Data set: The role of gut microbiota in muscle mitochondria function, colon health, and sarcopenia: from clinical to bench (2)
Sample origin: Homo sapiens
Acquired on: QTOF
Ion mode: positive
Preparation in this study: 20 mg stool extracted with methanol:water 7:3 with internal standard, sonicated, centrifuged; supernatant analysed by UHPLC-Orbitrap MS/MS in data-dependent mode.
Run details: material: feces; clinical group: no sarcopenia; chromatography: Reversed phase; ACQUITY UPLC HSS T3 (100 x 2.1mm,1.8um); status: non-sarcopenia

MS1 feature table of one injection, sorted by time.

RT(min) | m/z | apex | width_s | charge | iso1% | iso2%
0.93 | 137.5 | 4.4e2 | 4 | - | - | -
0.94 | 169.1 | 9.4e2 | 2 | - | - | -
0.94 | 61.0 | 9.1e2 | 16 | - | - | -
0.94 | 102.1 | 8.4e2 | 2 | - | - | -
0.94 | 98.5 | 5.2e2 | 4 | - | - | -
0.94 | 215.0 | 4.0e2 | 4 | - | - | -
0.95 | 84.1 | 2.5e3 | 3 | - | - | -
0.95 | 94.1 | 2.2e3 | 2 | - | - | -
0.95 | 165.1 | 1.8e3 | 2 | - | - | -
0.95 | 246.2 | 1.4e3 | 4 | - | - | -
0.95 | 258.0 | 1.3e3 | 5 | - | - | -
0.95 | 146.1 | 1.2e3 | 2 | - | - | -
0.95 | 124.0 | 1.2e3 | 4 | - | - | -
0.95 | 144.1 | 1.1e3 | 4 | - | - | -
0.95 | 152.1 | 9.0e2 | 5 | - | - | -
0.95 | 242.0 | 8.8e2 | 5 | - | - | -
0.95 | 123.1 | 7.5e2 | 2 | - | - | -
0.95 | 352.0 | 7.0e2 | 5 | - | - | -
0.95 | 123.1 | 6.5e2 | 2 | - | - | -
0.95 | 243.1 | 5.7e2 | 2 | - | - | -
0.95 | 51.5 | 5.3e2 | 13 | - | - | -
0.95 | 212.1 | 4.9e2 | 5 | - | - | -
0.95 | 231.0 | 3.1e2 | 3 | - | - | -
0.95 | 63.0 | 3.0e2 | 4 | - | - | -
0.95 | 273.0 | 2.8e2 | 3 | - | - | -
0.95 | 118.1 | 2.5e3 | 3 | - | - | -
0.95 | 135.1 | 1.0e3 | 2 | - | - | -
0.95 | 106.0 | 8.9e2 | 10 | - | - | -
0.95 | 137.0 | 8.5e2 | 8 | - | - | -
0.95 | 195.0 | 6.6e2 | 7 | - | - | -
0.95 | 148.1 | 4.5e2 | 5 | - | - | -
0.95 | 180.0 | 4.2e2 | 7 | - | - | -
0.95 | 197.0 | 4.1e2 | 4 | - | - | -
0.95 | 293.0 | 3.5e2 | 4 | - | - | -
0.95 | 62.0 | 3.4e2 | 10 | - | - | -
0.95 | 277.0 | 2.6e2 | 3 | - | - | -
0.96 | 193.0 | 2.2e3 | 11 | - | - | -
0.96 | 203.2 | 1.1e3 | 5 | - | - | -
0.96 | 101.1 | 1.0e3 | 5 | - | - | -
0.96 | 330.0 | 7.5e2 | 10 | - | - | -
0.96 | 271.0 | 5.5e2 | 9 | - | - | -
0.96 | 116.1 | 3.2e2 | 3 | - | - | -
0.97 | 301.3 | 1.8e3 | 3 | - | - | -
0.97 | 201.2 | 1.4e3 | 3 | - | - | -
0.97 | 66.0 | 6.3e2 | 12 | - | - | -
0.98 | 259.2 | 2.9e2 | 3 | - | - | -
0.99 | 60.1 | 1.6e3 | 3 | - | - | -
0.99 | 273.2 | 1.5e3 | 4 | - | - | -
0.99 | 312.1 | 1.3e3 | 2 | - | - | -
0.99 | 228.1 | 3.5e2 | 3 | - | - | -
1.00 | 122.1 | 1.7e3 | 3 | - | - | -
1.00 | 144.1 | 1.2e3 | 3 | - | - | -
1.00 | 184.1 | 6.1e2 | 2 | - | - | -
1.00 | 94.1 | 3.7e2 | 10 | - | - | -
1.01 | 123.1 | 6.1e2 | 3 | - | - | -
1.02 | 128.1 | 2.2e3 | 2 | - | - | -
1.02 | 69.1 | 1.3e3 | 3 | - | - | -
1.02 | 290.1 | 4.1e2 | 3 | - | - | -
1.02 | 144.1 | 3.7e2 | 2 | - | - | -
1.03 | 157.1 | 8.3e2 | 2 | - | - | -
1.03 | 167.1 | 6.6e2 | 5 | - | - | -
1.04 | 175.1 | 1.8e3 | 4 | - | - | -
1.04 | 155.1 | 9.7e2 | 3 | - | - | -
1.04 | 137.5 | 2.9e2 | 5 | - | - | -
1.05 | 192.1 | 1.0e3 | 2 | - | - | -
1.05 | 163.1 | 7.6e2 | 2 | - | - | -
1.05 | 122.1 | 7.2e2 | 23 | - | - | -
1.08 | 260.2 | 6.3e2 | 7 | - | - | -
1.08 | 180.1 | 4.3e2 | 6 | - | - | -
1.09 | 185.1 | 5.9e2 | 4 | - | - | -
1.10 | 189.1 | 1.5e3 | 3 | - | - | -
1.10 | 114.1 | 5.6e2 | 4 | - | - | -
1.10 | 140.1 | 3.0e2 | 2 | - | - | -
1.11 | 269.1 | 1.8e3 | 1 | - | - | -
1.11 | 214.1 | 5.5e2 | 7 | - | - | -
1.11 | 193.1 | 3.5e2 | 2 | - | - | -
1.11 | 96.0 | 3.3e2 | 2 | - | - | -
1.12 | 150.1 | 2.3e3 | 2 | - | - | -
1.12 | 195.1 | 2.3e3 | 3 | - | - | -
1.12 | 219.1 | 2.1e3 | 3 | - | - | -
1.12 | 309.2 | 1.1e3 | 2 | - | - | -
1.12 | 180.1 | 1.1e3 | 4 | - | - | -
1.12 | 89.0 | 8.9e2 | 5 | - | - | -
1.12 | 233.1 | 8.7e2 | 1 | - | - | -
1.12 | 80.1 | 6.6e2 | 2 | - | - | -
1.12 | 181.1 | 5.5e2 | 9 | - | - | -
1.12 | 94.0 | 4.7e2 | 14 | - | - | -
1.12 | 306.1 | 3.9e2 | 3 | - | - | -
1.12 | 283.1 | 3.7e2 | 3 | - | - | -
1.12 | 95.0 | 3.4e2 | 5 | - | - | -
1.13 | 136.1 | 2.0e3 | 3 | - | - | -
1.13 | 321.2 | 1.6e3 | 2 | - | - | -
1.13 | 159.1 | 1.6e3 | 3 | - | - | -
1.13 | 260.1 | 1.5e3 | 5 | - | - | -
1.13 | 164.1 | 1.5e3 | 2 | - | - | -
1.13 | 286.1 | 1.4e3 | 3 | 1 | 24 | -
1.13 | 70.1 | 1.3e3 | 3 | - | - | -
1.13 | 204.1 | 1.2e3 | 3 | - | - | -
1.13 | 152.1 | 1.2e3 | 2 | - | - | -
1.13 | 176.1 | 1.1e3 | 3 | - | - | -
1.13 | 232.1 | 1.1e3 | 3 | - | - | -
1.13 | 116.1 | 1.1e3 | 5 | - | - | -
1.13 | 155.1 | 1.0e3 | 3 | - | - | -
1.13 | 175.1 | 9.8e2 | 3 | - | - | -
1.13 | 146.1 | 9.6e2 | 6 | - | - | -
1.13 | 290.1 | 9.4e2 | 3 | - | - | -
1.13 | 203.1 | 9.2e2 | 4 | - | - | -
1.13 | 123.0 | 7.6e2 | 3 | - | - | -
1.13 | 168.1 | 7.4e2 | 2 | - | - | -
1.13 | 313.2 | 6.7e2 | 4 | - | - | -
1.13 | 228.1 | 6.4e2 | 2 | - | - | -
1.13 | 225.1 | 6.3e2 | 9 | - | - | -
1.13 | 224.1 | 5.9e2 | 3 | - | - | -
1.13 | 110.0 | 5.8e2 | 4 | - | - | -
1.13 | 256.1 | 5.8e2 | 4 | - | - | -
1.13 | 254.1 | 5.1e2 | 3 | - | - | -
1.13 | 243.1 | 5.0e2 | 3 | - | - | -
1.13 | 213.1 | 4.0e2 | 2 | - | - | -
1.13 | 119.0 | 3.8e2 | 2 | - | - | -
1.13 | 306.1 | 3.1e2 | 3 | - | - | -
1.14 | 165.1 | 1.7e3 | 3 | - | - | -
1.14 | 84.1 | 1.5e3 | 6 | - | - | -
1.14 | 204.1 | 1.3e3 | 3 | - | - | -
1.14 | 236.1 | 1.1e3 | 3 | - | - | -
1.14 | 274.1 | 9.5e2 | 3 | - | - | -
1.14 | 217.1 | 7.7e2 | 4 | - | - | -
1.14 | 314.2 | 5.8e2 | 3 | - | - | -
1.14 | 274.1 | 5.4e2 | 2 | - | - | -
1.14 | 157.1 | 5.3e2 | 2 | - | - | -
1.14 | 186.1 | 4.9e2 | 2 | - | - | -
1.14 | 199.1 | 4.5e2 | 6 | - | - | -
1.14 | 169.1 | 3.9e2 | 3 | - | - | -
1.14 | 237.1 | 3.7e2 | 3 | - | - | -
1.14 | 172.1 | 3.6e2 | 2 | - | - | -
1.14 | 303.2 | 3.2e2 | 6 | - | - | -
1.14 | 129.1 | 2.7e2 | 3 | - | - | -
1.14 | 285.1 | 2.5e2 | 3 | - | - | -
1.15 | 69.1 | 1.9e3 | 4 | - | - | -
1.15 | 265.1 | 1.8e3 | 3 | - | - | -
1.15 | 233.1 | 1.7e3 | 3 | 1 | 26 | 25
1.15 | 258.1 | 1.5e3 | 3 | - | - | -
1.15 | 122.1 | 1.4e3 | 3 | - | - | -
1.15 | 157.0 | 1.2e3 | 2 | - | - | -
1.15 | 126.1 | 9.3e2 | 4 | - | - | -
1.15 | 272.1 | 7.6e2 | 4 | - | - | -
1.15 | 288.2 | 7.1e2 | 5 | - | - | -
1.15 | 163.1 | 6.4e2 | 3 | - | - | -
1.15 | 216.2 | 4.2e2 | 2 | - | - | -
1.15 | 211.1 | 4.1e2 | 9 | - | - | -
1.15 | 276.2 | 3.0e2 | 3 | - | - | -
1.15 | 232.1 | 1.0e3 | 3 | - | - | -
1.15 | 205.0 | 9.7e2 | 4 | - | - | -
1.15 | 84.0 | 9.2e2 | 5 | - | - | -
1.15 | 130.0 | 8.3e2 | 4 | - | - | -
1.15 | 104.1 | 7.3e2 | 10 | - | - | -
1.15 | 255.1 | 6.5e2 | 4 | - | - | -
1.15 | 278.1 | 6.3e2 | 5 | - | - | -
1.15 | 287.1 | 5.0e2 | 3 | - | - | -
1.15 | 316.1 | 4.9e2 | 2 | - | - | -
1.15 | 358.2 | 4.8e2 | 3 | - | - | -
1.15 | 276.1 | 4.4e2 | 6 | - | - | -
1.15 | 221.1 | 4.0e2 | 3 | - | - | -
1.15 | 232.2 | 3.9e2 | 2 | - | - | -
1.15 | 279.1 | 2.8e2 | 3 | - | - | -
1.16 | 145.2 | 2.3e3 | 21 | 1 | 12 | -
1.16 | 354.0 | 2.2e3 | 5 | 1 | 13 | 16
1.16 | 300.1 | 1.3e3 | 5 | - | - | -
1.16 | 363.1 | 1.1e3 | 3 | - | - | -
1.16 | 215.1 | 8.3e2 | 3 | - | - | -
1.16 | 218.1 | 7.7e2 | 5 | - | - | -
1.16 | 379.1 | 6.8e2 | 3 | - | - | -
1.16 | 148.1 | 6.4e2 | 14 | - | - | -
1.16 | 210.0 | 5.9e2 | 27 | - | - | -
1.16 | 203.2 | 4.8e2 | 7 | - | - | -
1.16 | 263.1 | 4.5e2 | 6 | - | - | -
1.16 | 347.2 | 4.5e2 | 4 | - | - | -
1.16 | 102.1 | 4.2e2 | 2 | - | - | -
1.16 | 392.0 | 4.0e2 | 2 | - | - | -
1.16 | 376.0 | 3.0e2 | 3 | - | - | -
1.16 | 202.1 | 2.9e2 | 4 | - | - | -
1.17 | 133.1 | 1.9e3 | 4 | - | - | -
1.17 | 247.1 | 1.5e3 | 4 | - | - | -
1.17 | 261.1 | 1.0e3 | 7 | - | - | -
1.17 | 77.0 | 8.9e2 | 3 | - | - | -
1.17 | 101.0 | 8.4e2 | 8 | - | - | -
1.17 | 229.1 | 5.6e2 | 8 | - | - | -
1.17 | 186.1 | 5.5e2 | 3 | - | - | -
1.17 | 311.2 | 4.3e2 | 5 | - | - | -
1.17 | 197.1 | 3.3e2 | 6 | - | - | -
1.17 | 172.1 | 3.1e2 | 2 | - | - | -
1.18 | 234.2 | 7.9e2 | 3 | - | - | -
1.18 | 74.1 | 4.0e2 | 7 | - | - | -
1.19 | 246.1 | 2.4e3 | 4 | - | - | -
1.19 | 248.1 | 4.7e2 | 5 | - | - | -
1.19 | 268.1 | 3.9e2 | 5 | - | - | -
1.20 | 103.1 | 9.2e2 | 4 | - | - | -
1.20 | 305.1 | 7.0e2 | 4 | - | - | -
1.20 | 301.1 | 6.6e2 | 6 | - | - | -
1.20 | 268.1 | 6.5e2 | 3 | - | - | -
1.20 | 308.1 | 5.3e2 | 3 | - | - | -
1.20 | 151.1 | 5.1e2 | 4 | - | - | -
1.20 | 198.2 | 8.7e2 | 5 | - | - | -
1.20 | 255.1 | 4.4e2 | 13 | - | - | -
1.20 | 238.1 | 3.3e2 | 6 | - | - | -
1.21 | 244.1 | 1.6e3 | 3 | - | - | -
1.21 | 213.1 | 1.1e3 | 6 | - | - | -
1.21 | 287.2 | 9.0e2 | 3 | - | - | -
1.21 | 180.1 | 3.5e2 | 5 | - | - | -
1.22 | 94.1 | 9.3e2 | 3 | - | - | -
1.22 | 151.1 | 4.9e2 | 7 | - | - | -
1.22 | 292.1 | 4.2e2 | 3 | - | - | -
1.22 | 275.2 | 4.1e2 | 3 | - | - | -
1.23 | 72.1 | 2.0e3 | 5 | - | - | -
1.23 | 163.1 | 9.2e2 | 7 | - | - | -
1.24 | 166.1 | 1.3e3 | 4 | - | - | -
1.24 | 216.2 | 1.2e3 | 6 | - | - | -
1.24 | 287.2 | 7.9e2 | 4 | - | - | -
1.24 | 221.1 | 4.5e2 | 5 | - | - | -
1.24 | 223.1 | 3.6e2 | 4 | - | - | -
1.24 | 328.2 | 3.4e2 | 2 | - | - | -
1.24 | 415.2 | 3.0e2 | 4 | - | - | -
1.25 | 178.1 | 1.7e3 | 2 | - | - | -
1.25 | 218.1 | 1.3e3 | 3 | - | - | -
1.25 | 84.1 | 1.2e3 | 16 | - | - | -
1.25 | 236.0 | 8.0e2 | 4 | - | - | -
1.25 | 243.1 | 7.1e2 | 3 | - | - | -
1.25 | 114.0 | 5.3e2 | 3 | - | - | -
1.25 | 202.0 | 5.1e2 | 3 | - | - | -
1.25 | 346.2 | 5.0e2 | 4 | - | - | -
1.25 | 221.1 | 1.1e3 | 6 | - | - | -
1.25 | 170.1 | 1.0e3 | 4 | - | - | -
1.25 | 283.2 | 5.7e2 | 4 | - | - | -
1.25 | 223.1 | 3.3e2 | 5 | - | - | -
1.25 | 200.1 | 2.6e2 | 2 | - | - | -
1.26 | 217.2 | 1.7e3 | 3 | - | - | -
1.26 | 88.1 | 1.7e3 | 7 | - | - | -
1.26 | 157.0 | 8.9e2 | 5 | - | - | -
1.26 | 242.1 | 6.3e2 | 7 | - | - | -
1.26 | 183.1 | 3.8e2 | 9 | - | - | -
1.26 | 297.1 | 3.4e2 | 5 | - | - | -
1.26 | 205.1 | 3.2e2 | 2 | - | - | -
1.26 | 231.1 | 2.7e2 | 3 | - | - | -
1.27 | 96.0 | 2.0e3 | 4 | - | - | -
1.27 | 101.0 | 9.2e2 | 6 | - | - | -
1.27 | 214.1 | 8.8e2 | 9 | - | - | -
1.27 | 282.1 | 6.7e2 | 6 | - | - | -
1.27 | 108.0 | 5.5e2 | 6 | - | - | -
1.27 | 251.1 | 4.2e2 | 4 | - | - | -
1.27 | 141.0 | 3.5e2 | 4 | - | - | -
1.28 | 184.1 | 2.1e3 | 6 | - | - | -
1.28 | 410.2 | 6.2e2 | 3 | - | - | -
1.28 | 257.1 | 6.1e2 | 5 | - | - | -
1.28 | 285.1 | 5.7e2 | 7 | - | - | -
1.28 | 57.0 | 4.3e2 | 5 | - | - | -
1.28 | 312.1 | 3.9e2 | 3 | - | - | -
1.28 | 204.0 | 3.7e2 | 3 | - | - | -
1.28 | 339.2 | 3.1e2 | 6 | - | - | -
1.29 | 307.0 | 2.3e3 | 4 | 1 | 14 | -
1.29 | 313.2 | 1.6e3 | 5 | 1 | 29 | -
1.29 | 186.0 | 9.8e2 | 3 | - | - | -
1.29 | 109.1 | 8.0e2 | 6 | - | - | -
1.29 | 255.2 | 7.7e2 | 6 | - | - | -
1.29 | 427.2 | 7.5e2 | 3 | - | - | -
1.29 | 204.1 | 7.3e2 | 2 | - | - | -
1.29 | 559.1 | 5.6e2 | 2 | - | - | -
1.29 | 267.1 | 5.5e2 | 6 | - | - | -
1.29 | 252.1 | 4.8e2 | 13 | - | - | -
1.29 | 342.2 | 4.4e2 | 35 | - | - | -
1.29 | 167.1 | 4.4e2 | 2 | - | - | -
1.29 | 254.1 | 3.4e2 | 9 | - | - | -
1.29 | 303.2 | 3.4e2 | 4 | - | - | -
1.29 | 55.1 | 3.1e2 | 4 | - | - | -
1.30 | 302.2 | 8.0e2 | 4 | - | - | -
1.30 | 110.0 | 5.7e2 | 3 | - | - | -
1.30 | 159.0 | 2.1e3 | 4 | - | - | -
1.30 | 256.1 | 1.3e3 | 6 | - | - | -
1.30 | 223.1 | 1.1e3 | 7 | - | - | -
1.30 | 253.2 | 9.1e2 | 8 | - | - | -
1.30 | 281.1 | 3.3e2 | 5 | - | - | -
1.31 | 204.1 | 1.0e3 | 4 | - | - | -
1.31 | 74.1 | 9.4e2 | 4 | - | - | -
1.31 | 111.1 | 7.9e2 | 4 | - | - | -
1.31 | 138.1 | 4.6e2 | 4 | - | - | -
1.31 | 208.1 | 4.1e2 | 7 | - | - | -
1.31 | 243.1 | 3.3e2 | 10 | - | - | -
1.31 | 129.1 | 3.3e2 | 2 | - | - | -
1.31 | 116.0 | 2.8e2 | 6 | - | - | -
1.32 | 173.2 | 1.6e3 | 6 | - | - | -
1.32 | 284.1 | 1.3e3 | 4 | - | - | -
1.32 | 156.1 | 1.3e3 | 5 | - | - | -
1.32 | 191.1 | 4.1e2 | 12 | - | - | -
1.32 | 241.1 | 4.1e2 | 11 | - | - | -
1.32 | 306.1 | 3.6e2 | 3 | - | - | -
1.32 | 78.0 | 3.4e2 | 6 | - | - | -
1.32 | 140.1 | 2.9e2 | 4 | - | - | -
1.33 | 198.1 | 2.3e3 | 5 | - | - | -
1.33 | 257.1 | 1.1e3 | 4 | - | - | -
1.33 | 270.1 | 9.5e2 | 8 | - | - | -
1.33 | 267.1 | 7.4e2 | 13 | - | - | -
1.33 | 141.0 | 5.7e2 | 4 | - | - | -
1.33 | 167.1 | 3.5e2 | 6 | - | - | -
1.33 | 154.0 | 3.4e2 | 5 | - | - | -
1.34 | 212.1 | 1.1e3 | 7 | - | - | -
1.34 | 189.1 | 6.3e2 | 5 | - | - | -
1.34 | 251.1 | 5.5e2 | 8 | - | - | -
1.34 | 273.1 | 2.9e2 | 2 | - | - | -
1.35 | 285.1 | 5.5e2 | 6 | - | - | -
1.35 | 128.1 | 3.8e2 | 9 | - | - | -
1.35 | 259.0 | 3.1e2 | 9 | - | - | -
1.36 | 71.1 | 2.0e3 | 3 | - | - | -
1.36 | 141.0 | 4.9e2 | 3 | - | - | -
1.37 | 265.2 | 2.1e3 | 8 | 1 | 20 | -
1.37 | 131.1 | 1.6e3 | 4 | - | - | -
1.37 | 94.1 | 8.3e2 | 5 | - | - | -
1.37 | 202.1 | 3.8e2 | 6 | - | - | -
1.37 | 300.2 | 3.4e2 | 8 | - | - | -
1.38 | 143.0 | 6.5e2 | 16 | - | - | -
1.38 | 142.1 | 5.1e2 | 5 | - | - | -
1.38 | 123.0 | 3.0e2 | 4 | - | - | -
1.38 | 234.1 | 3.0e2 | 3 | - | - | -
1.39 | 289.9 | 3.1e2 | 7 | - | - | -
1.39 | 88.1 | 1.3e3 | 5 | - | - | -
1.39 | 126.1 | 7.0e2 | 4 | - | - | -
1.39 | 272.1 | 3.9e2 | 5 | - | - | -
1.39 | 98.1 | 2.3e2 | 4 | - | - | -
1.40 | 160.1 | 2.5e3 | 5 | - | - | -
1.40 | 85.1 | 1.1e3 | 13 | - | - | -
1.40 | 123.1 | 7.2e2 | 3 | - | - | -
1.40 | 127.1 | 5.3e2 | 6 | - | - | -
1.40 | 125.0 | 4.4e2 | 14 | - | - | -
1.40 | 240.1 | 4.2e2 | 8 | - | - | -
1.40 | 114.1 | 3.0e2 | 5 | - | - | -
1.40 | 288.1 | 2.2e2 | 3 | - | - | -
1.41 | 226.1 | 1.8e3 | 5 | - | - | -
1.41 | 258.1 | 7.0e2 | 13 | - | - | -
1.41 | 263.1 | 4.5e2 | 8 | - | - | -
1.41 | 329.2 | 3.4e2 | 6 | - | - | -
1.42 | 71.1 | 1.7e3 | 3 | - | - | -
1.42 | 229.1 | 9.2e2 | 5 | - | - | -
1.42 | 141.0 | 6.6e2 | 6 | - | - | -
1.42 | 150.1 | 5.5e2 | 4 | - | - | -
1.42 | 141.1 | 2.8e2 | 3 | - | - | -
1.43 | 159.0 | 2.4e3 | 3 | - | - | -
1.43 | 165.1 | 2.2e3 | 16 | - | - | -
1.43 | 291.0 | 1.7e3 | 5 | - | - | -
1.43 | 131.1 | 1.3e3 | 12 | - | - | -
1.43 | 210.1 | 9.5e2 | 5 | - | - | -
1.43 | 338.2 | 8.3e2 | 5 | - | - | -
1.43 | 527.2 | 7.3e2 | 3 | - | - | -
1.43 | 240.1 | 4.7e2 | 10 | - | - | -
1.43 | 144.1 | 3.9e2 | 5 | - | - | -
1.43 | 253.2 | 3.5e2 | 8 | - | - | -
1.43 | 214.1 | 3.5e2 | 6 | - | - | -
1.44 | 275.1 | 2.4e3 | 4 | 1 | 22 | -
1.44 | 127.0 | 9.5e2 | 3 | - | - | -
1.44 | 175.1 | 4.1e2 | 5 | - | - | -
1.44 | 119.0 | 3.0e2 | 3 | - | - | -
1.44 | 259.2 | 9.3e2 | 7 | - | - | -
1.44 | 195.1 | 7.4e2 | 4 | - | - | -
1.44 | 126.1 | 6.6e2 | 4 | - | - | -
1.44 | 110.0 | 4.8e2 | 13 | - | - | -
1.44 | 188.2 | 3.5e2 | 2 | - | - | -
1.44 | 216.1 | 3.1e2 | 4 | - | - | -
1.45 | 185.1 | 2.1e3 | 5 | 1 | 15 | -
1.45 | 225.1 | 1.6e3 | 5 | - | - | -
1.45 | 354.2 | 1.6e3 | 4 | 1 | 22 | -
1.45 | 253.1 | 8.0e2 | 4 | - | - | -
1.45 | 70.1 | 6.8e2 | 23 | - | - | -
1.45 | 142.1 | 3.8e2 | 3 | - | - | -
1.46 | 140.1 | 9.3e2 | 6 | - | - | -
1.46 | 93.1 | 5.1e2 | 8 | - | - | -
1.46 | 151.1 | 3.4e2 | 2 | - | - | -
1.46 | 178.0 | 3.2e2 | 9 | - | - | -
1.47 | 88.1 | 1.1e3 | 5 | - | - | -
1.47 | 77.0 | 8.7e2 | 7 | - | - | -
1.47 | 103.1 | 7.8e2 | 9 | - | - | -
1.48 | 160.1 | 1.8e3 | 15 | - | - | -
1.48 | 150.1 | 6.9e2 | 5 | - | - | -
1.48 | 91.0 | 5.2e2 | 12 | - | - | -
1.48 | 155.0 | 4.1e2 | 3 | - | - | -
1.48 | 172.0 | 2.9e2 | 5 | - | - | -
1.49 | 141.0 | 6.1e2 | 3 | - | - | -
1.49 | 216.1 | 5.1e2 | 12 | - | - | -
1.49 | 290.0 | 4.2e2 | 14 | - | - | -
1.49 | 208.1 | 3.9e2 | 4 | - | - | -
1.49 | 306.1 | 3.0e2 | 3 | - | - | -
1.49 | 230.2 | 1.3e3 | 6 | - | - | -
1.49 | 268.1 | 1.2e3 | 5 | - | - | -
1.49 | 233.1 | 4.4e2 | 7 | - | - | -
1.49 | 228.1 | 4.1e2 | 6 | - | - | -
1.50 | 182.1 | 7.8e2 | 6 | - | - | -
1.50 | 135.0 | 4.3e2 | 5 | - | - | -
1.50 | 207.1 | 2.6e2 | 4 | - | - | -
1.51 | 155.1 | 9.7e2 | 4 | - | - | -
1.51 | 107.0 | 5.9e2 | 8 | - | - | -
1.52 | 143.0 | 9.3e2 | 6 | - | - | -
1.52 | 171.0 | 4.5e2 | 14 | - | - | -
1.52 | 191.0 | 4.2e2 | 11 | - | - | -
1.52 | 231.1 | 4.0e2 | 8 | - | - | -
1.53 | 125.0 | 4.8e2 | 7 | - | - | -
